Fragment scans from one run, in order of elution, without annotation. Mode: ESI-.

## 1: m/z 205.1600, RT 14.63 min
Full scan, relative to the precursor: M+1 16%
mz                  relative abundance
205.1594            100.0
167.1864            3.4

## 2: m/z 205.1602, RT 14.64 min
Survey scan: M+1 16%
mz                  relative abundance
205.1602            100.0

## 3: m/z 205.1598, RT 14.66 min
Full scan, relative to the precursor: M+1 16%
mz                  relative abundance
205.1599            100.0

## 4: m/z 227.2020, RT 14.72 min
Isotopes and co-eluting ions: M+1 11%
mz                  relative abundance
227.2040            100.0
188.9416            18.7

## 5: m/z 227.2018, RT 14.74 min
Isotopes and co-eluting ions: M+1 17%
mz                  relative abundance
227.2015            100.0

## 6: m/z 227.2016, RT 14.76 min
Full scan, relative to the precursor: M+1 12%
mz                  relative abundance
227.2020            100.0

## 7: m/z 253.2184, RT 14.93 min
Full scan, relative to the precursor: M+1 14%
mz                  relative abundance
253.2197            100.0
253.2143            91.6

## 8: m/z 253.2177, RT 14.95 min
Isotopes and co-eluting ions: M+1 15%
mz                  relative abundance
253.2188            100.0

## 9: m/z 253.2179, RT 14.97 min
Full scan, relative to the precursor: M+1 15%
mz                  relative abundance
253.2179            100.0

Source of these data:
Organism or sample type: Asparagopsis taxiformis
Mass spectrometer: Bruker timsTOF
Study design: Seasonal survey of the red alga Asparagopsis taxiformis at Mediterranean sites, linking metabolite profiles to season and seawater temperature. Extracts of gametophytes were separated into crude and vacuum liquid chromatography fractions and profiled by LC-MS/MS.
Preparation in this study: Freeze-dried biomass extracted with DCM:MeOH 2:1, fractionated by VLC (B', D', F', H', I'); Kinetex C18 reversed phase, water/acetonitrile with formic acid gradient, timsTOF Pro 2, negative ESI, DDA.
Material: gametophyte thalli
Time: Winter
Sampling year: 2021
Sample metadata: sample source: sample
Project: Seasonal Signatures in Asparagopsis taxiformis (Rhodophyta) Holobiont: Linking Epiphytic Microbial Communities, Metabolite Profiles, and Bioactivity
